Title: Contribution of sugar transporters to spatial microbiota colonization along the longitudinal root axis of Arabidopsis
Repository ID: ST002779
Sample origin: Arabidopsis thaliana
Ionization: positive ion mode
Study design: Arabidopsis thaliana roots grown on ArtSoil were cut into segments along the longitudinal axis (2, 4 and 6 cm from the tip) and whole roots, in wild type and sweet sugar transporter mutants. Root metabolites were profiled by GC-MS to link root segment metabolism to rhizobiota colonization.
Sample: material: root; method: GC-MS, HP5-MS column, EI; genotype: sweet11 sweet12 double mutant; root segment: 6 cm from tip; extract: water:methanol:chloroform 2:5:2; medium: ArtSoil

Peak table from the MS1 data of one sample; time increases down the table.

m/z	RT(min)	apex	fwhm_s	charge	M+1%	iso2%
156.0	25.27	1.9e3	30	-	-	-
82.0	25.30	1.3e3	8	-	-	-
129.0	25.45	3.3e3	10	-	-	-
96.9	25.45	2.5e3	33	-	-	-
130.0	25.46	1.2e3	7	-	-	-
83.0	25.47	1.6e3	22	-	-	-
105.0	25.58	1.3e3	2	-	-	-
295.0	25.58	1.2e3	12	-	-	-
158.0	25.60	1.3e3	10	-	-	-
88.9	25.75	1.6e3	63	-	-	-
145.0	25.80	1.2e3	7	-	-	-
431.1	25.83	2.9e3	4	-	-	-
370.1	25.83	1.3e3	4	-	-	-
295.1	25.84	5.7e3	4	1	28	26
369.1	25.84	2.6e3	3	-	-	-
415.0	25.84	2.1e3	4	-	-	-
503.1	25.84	3.6e3	4	-	-	-
125.9	25.84	1.4e3	46	-	-	-
358.0	25.84	1.4e3	2	-	-	-
505.1	25.84	1.8e3	3	1	34	-
218.0	25.85	1.7e3	29	-	-	-
279.0	25.85	1.2e3	4	-	-	-
401.0	25.85	2.1e3	4	-	-	-
504.1	25.86	1.6e3	4	-	-	-
156.9	25.87	1.2e3	12	-	-	-
96.9	25.87	2.3e3	23	-	-	-
121.0	25.92	1.2e3	6	-	-	-
316.2	25.92	6.0e3	4	-	-	-
176.0	25.94	1.2e3	5	-	-	-
175.1	25.95	3.0e3	5	-	-	-
165.0	26.07	2.0e3	23	-	-	-
163.0	26.11	2.0e3	1	-	-	-
126.0	26.22	1.3e3	16	-	-	-
131.9	26.42	1.2e3	5	-	-	-
218.0	26.52	1.4e3	32	-	-	-
219.0	26.55	2.3e3	3	-	-	-
71.0	26.56	1.7e3	5	-	-	-
576.4	26.56	1.4e3	3	-	-	-
183.1	26.69	1.7e3	4	-	-	-
97.0	26.77	1.7e3	2	-	-	-
